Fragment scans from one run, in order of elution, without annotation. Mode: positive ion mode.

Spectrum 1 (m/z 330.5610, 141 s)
282.0284:0.21; 264.0184:0.19; 256.0492:0.06; 254.0334:0.04; 246.0068:0.19; 238.0387:0.07
229.1549:0.11; 220.0279:0.10; 210.0435:0.04; 202.0172:0.14; 174.0228:0.05; 163.0582:0.08
162.0548:1.00; 144.0448:0.05

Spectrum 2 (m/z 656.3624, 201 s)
443.2333:0.07; 442.2299:0.26; 344.1654:0.18; 343.1616:1.00; 326.1368:0.07; 314.2074:0.06
229.1192:0.06; 216.1416:0.07; 215.1387:0.58; 214.1189:0.90; 201.1234:0.06; 197.0925:0.06
187.1268:0.05; 186.1238:0.53

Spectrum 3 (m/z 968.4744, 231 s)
837.3385:0.15; 755.3417:0.11; 754.3420:0.36; 736.3286:0.17; 654.3141:0.14; 492.2541:0.32
491.2496:1.00; 478.1938:0.12; 450.1971:0.16; 360.1516:0.13; 315.1293:0.17; 229.1550:0.18
215.1388:0.25; 213.0861:0.17

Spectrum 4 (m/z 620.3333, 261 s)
620.3322:0.23; 558.0172:0.29; 540.0059:0.86; 477.9902:0.33; 475.9933:0.19; 473.2842:0.18
472.2821:0.63; 455.9886:0.17; 455.2686:0.29; 454.2703:0.75; 393.9715:0.15; 277.1912:0.75
207.1215:0.15; 206.1175:1.00

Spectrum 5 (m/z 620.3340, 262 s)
558.0165:0.31; 540.0068:1.00; 477.9895:0.42; 475.9934:0.21; 472.2812:0.12; 455.9881:0.21
454.2719:0.15; 415.9727:0.16; 413.9791:0.15; 393.9703:0.23; 331.9551:0.13; 277.1915:0.18
250.1075:0.22; 206.1176:0.21

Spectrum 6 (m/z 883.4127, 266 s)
883.4124:0.08; 619.2565:0.08; 618.2519:0.41; 617.2490:1.00; 590.2592:0.08; 589.2563:0.24
493.1969:0.13; 440.1916:0.13; 439.1859:0.51; 422.1604:0.15; 324.0943:0.16; 323.0919:0.88
315.1341:0.18; 250.1440:0.11

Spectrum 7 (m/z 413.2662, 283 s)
413.2664:1.00; 411.2337:0.10; 351.0863:0.07; 300.1263:0.07; 225.1065:0.06; 209.0766:0.10
197.0797:0.09; 161.1297:0.07; 135.1177:0.06; 123.0403:0.09; 121.1020:0.08; 119.0841:0.09
112.1127:0.06; 107.0861:0.07

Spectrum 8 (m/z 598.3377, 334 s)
355.2632:0.04; 209.0647:0.07; 208.0602:0.52; 190.0498:0.42; 163.0586:0.10; 162.0548:1.00

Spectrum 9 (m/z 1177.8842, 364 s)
786.5950:0.06; 785.5911:0.11; 376.2927:0.04; 375.2891:0.17; 358.2821:0.26; 357.2788:1.00
339.2683:0.06

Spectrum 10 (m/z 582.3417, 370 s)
356.2657:0.17; 355.2630:0.58; 245.1532:0.05; 193.0684:0.10; 192.0651:0.79; 175.0579:0.08
174.0546:0.63; 147.0631:0.11; 146.0596:1.00

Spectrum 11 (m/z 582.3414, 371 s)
356.2662:0.21; 355.2628:0.66; 245.1525:0.05; 193.0686:0.09; 192.0648:0.76; 175.0571:0.08
174.0544:0.62; 147.0627:0.09; 146.0596:1.00

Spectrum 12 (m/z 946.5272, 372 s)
831.4620:0.31; 716.4009:0.54; 577.3018:0.56; 569.3354:0.43; 541.3369:0.35; 525.3052:0.45
462.2404:0.91; 428.2535:0.36; 412.2251:0.43; 384.2278:0.42; 315.1698:1.00; 287.1743:0.45
263.1383:0.79; 229.1541:0.37

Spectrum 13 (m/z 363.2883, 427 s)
177.0888:0.07; 164.0772:0.06; 163.0730:0.35; 149.0594:0.31; 138.0612:0.06; 137.0600:0.20
124.0471:0.10; 123.0438:1.00

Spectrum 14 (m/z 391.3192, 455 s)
391.3182:0.16; 389.2993:0.10; 373.3099:0.10; 334.2818:0.05; 333.2742:0.21; 177.0889:0.05
164.0781:0.08; 163.0740:0.28; 149.0584:0.30; 137.0582:0.16; 124.0493:0.05; 123.0433:1.00
109.0655:0.05; 97.0650:0.06

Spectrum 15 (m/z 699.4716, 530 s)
699.4706:1.00; 505.3313:0.02; 311.1395:0.03; 267.1219:0.03; 255.1171:0.04; 237.1086:0.03
223.0916:0.03; 211.0945:0.03; 209.0758:0.05; 197.0777:0.06; 195.0959:0.03; 137.0560:0.04
123.0409:0.09; 117.0891:0.05

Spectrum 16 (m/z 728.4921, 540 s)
728.4918:1.00; 505.3331:0.03; 387.1996:0.02; 329.1541:0.02; 295.1494:0.02; 255.1200:0.03
237.1080:0.03; 197.0770:0.03; 193.0813:0.02; 181.0819:0.03; 175.1313:0.03; 137.0565:0.04
123.0412:0.05; 117.0915:0.04

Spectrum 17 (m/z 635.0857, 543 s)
635.0783:1.00; 633.4932:0.05; 632.1528:0.09; 631.8952:0.11; 329.1541:0.14; 255.1187:0.05
237.1086:0.08; 211.0907:0.06; 197.0746:0.05; 193.0822:0.06; 137.0566:0.06; 123.0797:0.06
123.0407:0.14; 99.0805:0.06

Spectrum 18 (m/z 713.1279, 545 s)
713.1276:1.00; 711.2212:0.04; 710.9754:0.06; 710.7153:0.09; 710.4658:0.06; 255.1182:0.04
237.1070:0.04; 223.0925:0.04; 211.0926:0.04; 209.0741:0.04; 197.0788:0.04; 195.0980:0.05
181.0830:0.06; 123.0417:0.07

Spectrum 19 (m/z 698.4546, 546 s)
698.4532:1.00; 554.5125:0.04; 329.1559:0.04; 255.1161:0.05; 211.0939:0.05; 209.0781:0.07
197.0768:0.05; 195.0969:0.04; 193.0819:0.07; 181.0834:0.05; 137.0567:0.07; 123.0800:0.04
123.0408:0.09; 117.0909:0.04

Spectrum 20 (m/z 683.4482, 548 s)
683.4434:1.00; 329.1569:0.05; 255.1197:0.05; 253.1023:0.05; 237.1090:0.05; 197.0740:0.04
193.0823:0.03; 181.0826:0.05; 175.1315:0.06; 137.0549:0.06; 133.0855:0.04; 123.0799:0.04
123.0415:0.05; 117.0899:0.09

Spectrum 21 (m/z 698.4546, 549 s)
698.4517:1.00; 329.1528:0.06; 311.1412:0.04; 295.1483:0.05; 271.1104:0.04; 255.1189:0.05
237.1058:0.04; 209.0753:0.07; 197.0759:0.06; 195.0979:0.05; 193.0823:0.04; 181.0824:0.05
133.0856:0.04; 123.0409:0.17

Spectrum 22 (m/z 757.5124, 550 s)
757.5116:1.00; 698.4534:0.01; 505.3312:0.01; 447.2919:0.02; 389.2463:0.02; 237.1092:0.02
233.1735:0.02; 209.0761:0.02; 197.0750:0.02; 186.1225:0.01; 175.1313:0.02; 137.0562:0.02
123.0409:0.03; 117.0907:0.04

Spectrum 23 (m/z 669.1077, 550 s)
669.1014:1.00; 329.1539:0.06; 325.1575:0.03; 255.1175:0.03; 237.1100:0.05; 197.0764:0.04
195.0973:0.04; 193.0806:0.03; 181.0814:0.04; 175.1306:0.03; 137.0577:0.04; 123.0405:0.08
117.0909:0.03; 115.0735:0.03

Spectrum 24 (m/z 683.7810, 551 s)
683.7788:1.00; 341.1556:0.06; 329.1525:0.06; 295.1492:0.05; 267.1176:0.05; 255.1185:0.08
251.1250:0.05; 221.1123:0.05; 211.0919:0.04; 209.0763:0.06; 181.0813:0.08; 137.0560:0.07
123.0409:0.13; 117.0890:0.07

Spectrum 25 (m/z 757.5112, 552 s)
757.5120:1.00; 389.2502:0.02; 237.1064:0.03; 197.0760:0.04; 195.0991:0.03; 193.0804:0.03
181.0824:0.02; 175.1321:0.04; 157.1211:0.03; 137.0569:0.04; 123.0409:0.05; 117.0899:0.04
115.0734:0.04; 99.0796:0.02

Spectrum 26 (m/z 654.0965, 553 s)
654.0906:1.00; 329.1516:0.06; 295.1465:0.04; 267.1192:0.04; 255.1179:0.04; 237.1094:0.04
209.0775:0.05; 197.0756:0.05; 193.0819:0.04; 181.0812:0.06; 179.0668:0.04; 175.1311:0.05
123.0401:0.05; 117.0905:0.04

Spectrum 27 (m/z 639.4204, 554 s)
639.4155:1.00; 637.2991:0.04; 349.1837:0.04; 329.1564:0.04; 237.1095:0.05; 223.0928:0.06
209.0739:0.04; 197.0753:0.06; 181.0814:0.06; 175.1292:0.05; 137.0552:0.07; 133.0840:0.04
123.0403:0.13; 117.0905:0.06

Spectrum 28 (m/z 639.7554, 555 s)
639.7500:1.00; 465.2663:0.03; 349.1887:0.03; 323.1449:0.04; 255.1188:0.03; 223.0911:0.03
209.0768:0.05; 195.0967:0.03; 181.0788:0.04; 179.0650:0.03; 175.1296:0.04; 137.0556:0.03
123.0399:0.11; 117.0901:0.04

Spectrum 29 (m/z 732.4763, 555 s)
732.4736:1.00; 329.1526:0.03; 255.1177:0.04; 251.1224:0.03; 237.1071:0.03; 223.0940:0.04
209.0776:0.03; 197.0757:0.03; 195.0988:0.04; 193.0805:0.04; 181.0815:0.05; 137.0581:0.04
123.0408:0.06; 117.0907:0.03

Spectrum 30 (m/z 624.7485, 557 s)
624.7409:0.05; 623.0254:0.18; 622.0222:1.00; 540.0001:0.11

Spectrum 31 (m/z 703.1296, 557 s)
703.1229:1.00; 700.4554:0.03; 700.2111:0.06; 699.9640:0.07; 699.7078:0.06; 699.4579:0.04
329.1536:0.05; 255.1151:0.04; 223.0921:0.03; 221.1113:0.03; 197.0759:0.05; 181.0804:0.04
137.0553:0.03; 123.0394:0.06

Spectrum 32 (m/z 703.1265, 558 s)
703.1218:1.00; 701.5516:0.03; 701.5063:0.03; 700.4637:0.04; 700.2131:0.06; 699.9607:0.10
699.7078:0.03; 329.1540:0.05; 255.1165:0.04; 221.1137:0.03; 211.0927:0.03; 195.0984:0.04
137.0560:0.05; 117.0891:0.06

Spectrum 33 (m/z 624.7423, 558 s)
624.7399:0.05; 623.0254:0.17; 622.0222:1.00; 540.0002:0.12; 477.9856:0.04

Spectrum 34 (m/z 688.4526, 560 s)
688.4471:1.00; 685.5322:0.03; 329.1512:0.05; 325.1598:0.03; 255.1167:0.04; 237.1059:0.03
233.1716:0.03; 209.0769:0.03; 195.0951:0.03; 181.0795:0.05; 137.0564:0.05; 133.0848:0.03
123.0403:0.08; 117.0892:0.04

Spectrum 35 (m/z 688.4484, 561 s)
688.4431:1.00; 329.1519:0.06; 295.1445:0.03; 255.1139:0.04; 237.1072:0.04; 209.0739:0.05
197.0767:0.04; 181.0808:0.03; 175.1302:0.03; 137.0548:0.04; 133.0834:0.03; 123.0379:0.06
117.0890:0.05; 115.0725:0.03

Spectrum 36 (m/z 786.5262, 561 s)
786.5253:1.00; 784.8621:0.03; 784.5266:0.04; 784.1913:0.09; 783.8582:0.13; 783.5228:0.12
621.4105:0.02; 563.3684:0.02; 447.2862:0.02; 255.1142:0.02; 197.0766:0.02; 175.1294:0.02
123.0389:0.02; 117.0879:0.02

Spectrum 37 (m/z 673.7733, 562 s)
673.7681:1.00; 672.1702:0.06; 671.9169:0.05; 671.5104:0.03; 329.1493:0.05; 255.1154:0.04
209.0736:0.03; 197.0765:0.05; 195.0957:0.03; 181.0805:0.04; 175.1301:0.04; 137.0548:0.04
123.0399:0.04; 117.0886:0.04

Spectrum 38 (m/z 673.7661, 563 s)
673.7615:1.00; 672.1652:0.06; 671.9156:0.05; 329.1497:0.06; 237.1048:0.03; 233.1684:0.03
197.0745:0.04; 181.0788:0.05; 175.1268:0.04; 137.0546:0.04; 133.0836:0.03; 123.0384:0.07
117.0890:0.04; 89.0584:0.03

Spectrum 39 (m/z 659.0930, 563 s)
659.0875:1.00; 657.4897:0.04; 389.2465:0.03; 341.1503:0.03; 329.1479:0.05; 255.1147:0.04
223.0880:0.03; 195.0944:0.03; 181.0786:0.05; 175.1270:0.03; 137.0546:0.05; 123.0393:0.09
117.0880:0.05; 115.0734:0.03

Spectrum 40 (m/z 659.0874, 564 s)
659.0842:1.00; 657.4836:0.04; 389.2398:0.03; 341.1501:0.02; 329.1452:0.04; 255.1126:0.03
209.0722:0.03; 197.0733:0.03; 181.0791:0.03; 175.1276:0.04; 133.0831:0.03; 123.0376:0.07
117.0876:0.04; 115.0732:0.04

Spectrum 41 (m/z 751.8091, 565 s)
751.8065:1.00; 749.4901:0.02; 329.1514:0.02; 211.0878:0.02; 209.0719:0.03; 197.0741:0.04
181.0793:0.03; 157.1168:0.02; 137.0535:0.02; 133.0793:0.03; 123.0373:0.04; 117.0862:0.03
115.0714:0.02; 89.0575:0.02

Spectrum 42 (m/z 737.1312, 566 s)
737.1287:1.00; 329.1494:0.02; 237.1044:0.02; 233.1678:0.02; 211.0854:0.02; 209.0705:0.02
197.0714:0.02; 195.0930:0.02; 181.0779:0.02; 175.1282:0.03; 137.0528:0.02; 123.0374:0.05
117.0875:0.03; 115.0709:0.02

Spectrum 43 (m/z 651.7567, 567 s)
650.1484:0.93; 649.8917:0.56; 447.2764:0.74; 389.2387:0.60; 255.1118:0.52; 209.0706:0.62
197.0724:0.75; 195.0925:0.58; 181.0782:0.85; 175.1273:0.57; 137.0534:0.67; 123.0755:0.53
123.0368:1.00; 117.0871:0.67

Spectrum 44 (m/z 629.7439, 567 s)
628.1326:1.00; 627.8834:0.69; 447.2798:0.30; 329.1467:0.58; 323.1361:0.29; 237.1026:0.32
209.0732:0.33; 197.0719:0.38; 195.0938:0.29; 181.0780:0.42; 175.1263:0.27; 137.0521:0.44
123.0378:0.52; 117.0870:0.40

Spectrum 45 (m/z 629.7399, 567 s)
629.7338:1.00; 628.1400:0.11; 627.8876:0.08; 329.1499:0.07; 255.1133:0.05; 237.1021:0.04
197.0728:0.04; 195.0926:0.03; 181.0782:0.04; 157.1165:0.03; 137.0532:0.04; 123.0375:0.05
117.0878:0.06; 115.0708:0.04

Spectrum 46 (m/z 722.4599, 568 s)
722.4564:1.00; 719.9401:0.02; 719.6884:0.02; 719.4455:0.02; 329.1466:0.04; 255.1135:0.02
197.0734:0.02; 181.0798:0.02; 177.1063:0.02; 137.0532:0.03; 133.0801:0.02; 123.0383:0.05
117.0875:0.04; 99.0778:0.02

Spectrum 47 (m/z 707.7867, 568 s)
707.7810:1.00; 403.1906:0.02; 387.1877:0.02; 329.1461:0.02; 255.1129:0.02; 237.1046:0.02
211.0869:0.02; 197.0724:0.03; 181.0784:0.02; 175.1266:0.03; 157.1175:0.02; 133.0820:0.02
123.0388:0.05; 117.0872:0.03

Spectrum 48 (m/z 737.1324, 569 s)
737.1319:1.00; 722.4554:0.03; 271.1071:0.02; 237.1040:0.03; 211.0888:0.02; 209.0702:0.04
197.0695:0.03; 195.0938:0.03; 177.1069:0.02; 175.1279:0.03; 137.0532:0.04; 123.0371:0.06
117.0878:0.04; 99.0768:0.02

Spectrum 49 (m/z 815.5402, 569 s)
815.5402:1.00; 795.5255:0.01; 737.4795:0.02; 679.4451:0.02; 621.4067:0.02; 563.3643:0.02
505.3253:0.02; 447.2822:0.02; 389.2449:0.02; 233.1691:0.01; 175.1291:0.02; 117.0881:0.03
115.0733:0.01; 99.0788:0.01

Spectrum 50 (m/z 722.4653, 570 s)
722.4620:1.00; 329.1510:0.02; 255.1125:0.03; 211.0890:0.02; 209.0751:0.02; 197.0725:0.04
193.0798:0.02; 181.0810:0.03; 175.1274:0.02; 137.0533:0.03; 133.0817:0.02; 123.0770:0.03
123.0392:0.04; 117.0888:0.04

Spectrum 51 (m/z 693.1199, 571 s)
693.1156:1.00; 329.1504:0.04; 221.1142:0.02; 197.0764:0.02; 195.0959:0.02; 181.0813:0.03
177.1097:0.02; 175.1285:0.02; 133.0835:0.02; 123.0783:0.02; 123.0398:0.05; 117.0892:0.03
115.0742:0.02; 87.0425:0.02

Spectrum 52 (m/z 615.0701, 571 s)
615.0684:1.00; 447.2819:0.04; 341.1490:0.03; 329.1539:0.05; 255.1166:0.04; 237.1078:0.05
197.0769:0.04; 195.0959:0.03; 193.0802:0.03; 181.0821:0.03; 175.1309:0.03; 137.0544:0.04
123.0400:0.06; 117.0877:0.03

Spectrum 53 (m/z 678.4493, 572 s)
678.4409:1.00; 676.1742:0.06; 675.9232:0.06; 675.6725:0.07; 675.4261:0.08; 329.1532:0.04
255.1165:0.03; 197.0742:0.03; 181.0815:0.03; 175.1317:0.04; 157.1209:0.02; 137.0547:0.03
123.0401:0.05; 117.0889:0.05

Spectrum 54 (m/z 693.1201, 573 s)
693.1167:1.00; 621.4040:0.02; 505.3228:0.02; 447.2877:0.03; 389.2449:0.02; 329.1542:0.03
237.1050:0.02; 209.0742:0.02; 197.0757:0.02; 175.1301:0.03; 137.0540:0.02; 123.0401:0.04
117.0895:0.04; 115.0735:0.02

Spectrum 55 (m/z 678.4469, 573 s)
678.4409:1.00; 676.1759:0.04; 675.9255:0.05; 675.6771:0.07; 675.4244:0.05; 447.2927:0.02
255.1175:0.02; 181.0820:0.03; 175.1296:0.03; 157.1199:0.02; 137.0544:0.02; 133.0846:0.02
123.0407:0.03; 117.0895:0.04

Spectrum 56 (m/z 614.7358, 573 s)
614.7349:1.00; 341.1534:0.07; 329.1520:0.16; 267.1171:0.07; 255.1173:0.07; 237.1072:0.08
223.0923:0.07; 221.1101:0.07; 197.0768:0.11; 195.0977:0.15; 181.0810:0.16; 137.0551:0.16
123.0786:0.09; 123.0396:0.18

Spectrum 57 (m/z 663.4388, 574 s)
663.4316:1.00; 661.5153:0.03; 389.2397:0.03; 197.0763:0.03; 195.0956:0.03; 181.0816:0.03
175.1299:0.04; 137.0551:0.05; 133.0844:0.03; 123.0402:0.03; 117.0888:0.03; 115.0748:0.04
108.0843:0.03; 99.0784:0.03

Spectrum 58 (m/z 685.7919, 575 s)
563.3607:0.41; 505.3143:0.37; 447.2826:0.63; 389.2397:0.58; 329.1530:0.41; 323.1435:0.47
237.1058:0.42; 209.0772:0.37; 197.0756:0.49; 193.0819:0.37; 175.1303:0.52; 137.0548:0.58
123.0392:1.00; 117.0899:0.55

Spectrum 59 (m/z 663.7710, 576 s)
663.7683:1.00; 505.3289:0.02; 447.2866:0.02; 389.2485:0.03; 329.1528:0.03; 255.1171:0.02
197.0762:0.02; 193.0817:0.02; 175.1301:0.02; 137.0558:0.02; 123.0400:0.04; 117.0893:0.05
89.0592:0.03; 87.0440:0.02

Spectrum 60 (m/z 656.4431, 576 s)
654.1617:0.35; 653.9148:1.00; 653.6641:0.72; 653.4127:0.84; 447.2896:0.33; 389.2480:0.22
329.1544:0.24; 313.1577:0.22; 237.1084:0.24; 181.0824:0.23; 175.1312:0.43; 133.0839:0.22
123.0404:0.54; 117.0889:0.60

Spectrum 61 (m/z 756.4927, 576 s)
756.4910:1.00; 329.1520:0.02; 267.1173:0.02; 255.1183:0.02; 237.1081:0.02; 209.0753:0.02
197.0762:0.02; 195.0974:0.02; 181.0824:0.03; 175.1318:0.02; 137.0557:0.02; 133.0828:0.02
123.0397:0.03; 117.0889:0.02

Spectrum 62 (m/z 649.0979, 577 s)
649.0927:1.00; 563.3725:0.02; 447.2854:0.03; 341.1514:0.02; 329.1559:0.04; 195.0970:0.02
181.0824:0.02; 175.1306:0.03; 157.1209:0.02; 137.0550:0.03; 123.0404:0.05; 117.0895:0.04
115.0743:0.03; 87.0431:0.02

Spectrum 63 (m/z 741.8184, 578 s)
741.8157:1.00; 329.1543:0.01; 255.1183:0.02; 237.1100:0.01; 197.0757:0.02; 193.0815:0.01
181.0809:0.02; 177.1109:0.01; 175.1317:0.02; 137.0570:0.02; 123.0395:0.03; 117.0898:0.02
115.0748:0.01; 99.0793:0.03

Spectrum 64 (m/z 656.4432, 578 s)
654.1653:0.47; 653.9182:0.89; 653.6633:1.00; 653.4142:0.87; 505.3255:0.47; 461.2831:0.49
432.2624:0.55; 389.2461:0.64; 329.1543:0.59; 181.0801:0.66; 175.1321:0.52; 137.0557:0.60
123.0398:0.85; 117.0893:0.85

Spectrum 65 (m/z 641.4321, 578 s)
447.2878:0.70; 410.2532:0.42; 389.2459:0.51; 381.2343:0.42; 237.1084:0.68; 209.0744:0.66
197.0753:0.62; 195.0981:0.55; 181.0810:0.44; 175.1299:0.44; 137.0554:0.88; 123.0406:1.00
117.0899:0.85; 115.0744:0.54

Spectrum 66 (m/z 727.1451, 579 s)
727.1412:1.00; 725.4769:0.07; 725.2288:0.06; 724.9775:0.05; 237.1082:0.02; 233.1718:0.01
209.0760:0.01; 197.0752:0.01; 193.0817:0.01; 175.1305:0.02; 157.1207:0.02; 123.0404:0.02
117.0887:0.02; 99.0812:0.02

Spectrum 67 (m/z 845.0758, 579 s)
845.0735:1.00; 843.5615:0.04; 795.5287:0.01; 737.4924:0.02; 679.4559:0.02; 621.4128:0.02
563.3737:0.02; 505.3275:0.01; 447.2884:0.02; 389.2480:0.01; 175.1308:0.01; 157.1210:0.01
123.0400:0.01; 117.0894:0.02

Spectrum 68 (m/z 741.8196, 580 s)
741.8163:1.00; 563.3674:0.02; 341.1563:0.02; 329.1539:0.03; 255.1158:0.03; 253.1017:0.02
209.0765:0.03; 197.0768:0.03; 181.0824:0.02; 175.1310:0.03; 123.0407:0.04; 117.0902:0.03
115.0748:0.02; 99.0796:0.02

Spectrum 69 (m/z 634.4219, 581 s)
634.4187:1.00; 632.1526:0.04; 631.9048:0.05; 631.6516:0.05; 631.5168:0.02; 631.4015:0.05
447.2862:0.03; 389.2459:0.03; 329.1552:0.05; 255.1176:0.03; 181.0813:0.03; 137.0552:0.02
123.0402:0.04; 117.0900:0.03

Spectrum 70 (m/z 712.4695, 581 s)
712.4669:1.00; 710.4669:0.01; 329.1542:0.02; 255.1201:0.02; 253.1013:0.02; 209.0761:0.02
197.0766:0.02; 195.0980:0.02; 181.0817:0.02; 175.1325:0.02; 137.0554:0.02; 133.0843:0.02
123.0414:0.03; 117.0895:0.02

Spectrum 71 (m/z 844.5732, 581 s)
844.5723:1.00; 790.8489:0.01; 790.5143:0.01; 790.1796:0.02; 737.4937:0.01; 679.4524:0.01
621.4132:0.02; 563.3716:0.02; 505.3267:0.02; 447.2869:0.02; 389.2477:0.01; 186.1206:0.01
175.1308:0.01; 117.0897:0.01

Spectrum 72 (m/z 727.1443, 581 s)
727.1423:1.00; 725.4779:0.09; 725.2278:0.08; 724.9767:0.05; 621.4205:0.01; 329.1550:0.02
223.0921:0.02; 209.0772:0.02; 197.0760:0.02; 181.0829:0.02; 137.0550:0.02; 123.0405:0.02
117.0900:0.02; 115.0743:0.02

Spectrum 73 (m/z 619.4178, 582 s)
619.4093:1.00; 558.0117:0.27; 540.0013:0.93; 477.9843:0.36; 475.9883:0.19; 457.9781:0.06
455.9830:0.18; 415.9675:0.12; 413.9741:0.14; 393.9672:0.19; 351.9558:0.06; 331.9515:0.08
289.9397:0.05; 117.0893:0.05

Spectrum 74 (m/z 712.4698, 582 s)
712.4674:1.00; 329.1519:0.01; 237.1076:0.02; 233.1728:0.02; 209.0755:0.02; 197.0761:0.02
193.0812:0.02; 175.1318:0.02; 157.1195:0.01; 137.0573:0.02; 133.0840:0.02; 123.0405:0.02
117.0903:0.03; 115.0751:0.02

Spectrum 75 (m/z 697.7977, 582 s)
697.7918:1.00; 447.2871:0.02; 329.1555:0.02; 255.1164:0.01; 223.0922:0.01; 209.0771:0.01
197.0763:0.03; 195.0979:0.02; 181.0823:0.02; 175.1314:0.02; 137.0561:0.03; 133.0855:0.01
123.0408:0.04; 117.0911:0.02

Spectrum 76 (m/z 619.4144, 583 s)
619.4097:1.00; 558.0121:0.26; 541.0042:0.06; 540.0025:0.74; 477.9851:0.29; 475.9907:0.14
457.9780:0.05; 455.9872:0.13; 415.9706:0.11; 413.9743:0.10; 393.9669:0.15; 353.9534:0.04
351.9553:0.06; 331.9520:0.09

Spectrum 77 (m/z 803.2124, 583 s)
803.2124:1.00; 800.5095:0.02; 800.1786:0.03; 799.8440:0.04; 795.5352:0.03; 525.3433:0.03
467.3050:0.04; 438.2855:0.03; 409.2625:0.02; 175.1312:0.04; 137.0558:0.03; 123.0404:0.02
117.0895:0.03; 99.0786:0.02

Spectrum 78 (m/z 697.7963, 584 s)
697.7933:1.00; 447.2894:0.02; 389.2504:0.01; 329.1569:0.02; 255.1189:0.02; 253.1012:0.01
237.1085:0.01; 197.0780:0.02; 181.0817:0.02; 137.0563:0.02; 133.0849:0.02; 123.0404:0.03
117.0901:0.04; 87.0441:0.02

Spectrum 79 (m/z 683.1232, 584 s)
683.1184:1.00; 679.6857:0.02; 679.4415:0.04; 447.2895:0.02; 329.1562:0.02; 237.1098:0.02
209.0772:0.02; 197.0767:0.03; 183.0613:0.02; 175.1323:0.03; 123.0792:0.02; 123.0410:0.04
117.0902:0.03; 115.0742:0.02

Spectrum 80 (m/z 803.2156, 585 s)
803.2136:1.00; 800.5161:0.02; 800.1795:0.04; 799.8467:0.05; 799.5164:0.03; 554.3647:0.03
525.3491:0.02; 496.3270:0.03; 467.3092:0.03; 447.2881:0.03; 438.2842:0.02; 175.1317:0.03
117.0895:0.04; 115.0742:0.02

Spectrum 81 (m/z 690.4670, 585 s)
688.9558:0.79; 688.7073:0.86; 688.4545:0.67; 505.3342:0.45; 454.2796:0.66; 447.2915:0.59
425.2598:0.49; 329.1539:1.00; 197.0783:0.71; 195.0972:0.51; 175.1321:0.67; 137.0562:0.52
123.0415:0.62; 117.0905:0.89

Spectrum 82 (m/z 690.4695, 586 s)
688.9583:0.54; 688.7047:0.71; 688.4599:0.56; 505.3331:0.45; 447.2917:0.66; 425.2576:0.52
396.2402:0.49; 389.2503:0.56; 329.1570:0.77; 237.1083:0.47; 197.0785:0.73; 175.1319:0.57
123.0414:0.85; 117.0904:1.00

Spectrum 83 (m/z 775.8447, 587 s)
775.8445:1.00; 773.5121:0.02; 403.1952:0.01; 255.1195:0.03; 237.1096:0.01; 209.0761:0.02
197.0796:0.02; 195.0963:0.02; 177.1114:0.02; 175.1328:0.02; 137.0571:0.02; 133.0853:0.02
123.0405:0.02; 117.0904:0.03

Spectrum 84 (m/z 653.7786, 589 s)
653.7728:1.00; 563.3752:0.03; 505.3346:0.02; 447.2892:0.02; 389.2500:0.02; 329.1580:0.03
233.1754:0.03; 181.0823:0.04; 175.1324:0.04; 137.0580:0.03; 123.0421:0.05; 117.0911:0.05
115.0759:0.03; 99.0800:0.04

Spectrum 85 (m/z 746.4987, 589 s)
746.4968:1.00; 385.1819:0.01; 329.1549:0.02; 299.0616:0.01; 255.1201:0.02; 209.0793:0.02
197.0772:0.02; 195.0988:0.01; 181.0828:0.01; 175.1323:0.02; 137.0587:0.02; 123.0405:0.02
117.0915:0.02; 115.0754:0.02

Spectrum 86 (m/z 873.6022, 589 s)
873.6019:1.00; 817.8975:0.01; 795.5443:0.01; 737.5079:0.01; 679.4606:0.02; 621.4194:0.02
563.3770:0.02; 505.3379:0.01; 447.2932:0.02; 389.2487:0.01; 233.1748:0.01; 175.1332:0.02
157.1215:0.01; 117.0906:0.02

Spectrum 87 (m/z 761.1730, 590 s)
761.1719:1.00; 758.7537:0.03; 758.5077:0.04; 758.2518:0.03; 758.0018:0.02; 329.1577:0.02
255.1201:0.02; 211.0938:0.02; 197.0788:0.02; 181.0835:0.02; 175.1330:0.01; 137.0570:0.02
123.0410:0.03; 117.0907:0.02

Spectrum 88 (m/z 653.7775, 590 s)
653.7735:1.00; 621.4215:0.02; 563.3753:0.02; 505.3364:0.02; 447.2925:0.03; 389.2513:0.02
331.2101:0.02; 329.1584:0.02; 197.0793:0.02; 175.1327:0.03; 123.0426:0.03; 117.0918:0.02
99.0818:0.02; 87.0442:0.02

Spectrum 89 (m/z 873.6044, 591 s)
873.6038:1.00; 853.5878:0.01; 795.5458:0.01; 737.5065:0.02; 680.4628:0.01; 679.4584:0.01
621.4193:0.02; 563.3776:0.02; 505.3371:0.02; 447.2944:0.02; 389.2523:0.02; 186.1237:0.01
175.1334:0.02; 117.0914:0.01

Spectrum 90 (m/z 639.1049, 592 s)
639.0997:1.00; 635.6656:0.02; 447.2938:0.02; 295.1498:0.02; 255.1227:0.02; 237.1121:0.02
233.1761:0.02; 209.0776:0.02; 197.0789:0.02; 195.1007:0.02; 175.1335:0.02; 137.0581:0.03
123.0422:0.02; 117.0917:0.02

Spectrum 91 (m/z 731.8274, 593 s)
731.8247:1.00; 447.2876:0.01; 393.2131:0.01; 329.1603:0.01; 255.1241:0.01; 209.0777:0.01
197.0792:0.01; 181.0840:0.01; 175.1334:0.01; 137.0570:0.01; 133.0857:0.01; 123.0417:0.02
117.0919:0.02; 97.0651:0.01

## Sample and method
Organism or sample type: Mus musculus
Acquired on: maXis
Preparation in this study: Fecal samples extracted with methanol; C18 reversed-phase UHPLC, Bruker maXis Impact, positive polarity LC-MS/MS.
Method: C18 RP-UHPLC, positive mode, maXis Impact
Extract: methanol
Material: feces
Project: SEED Mouse Fecal
Accession: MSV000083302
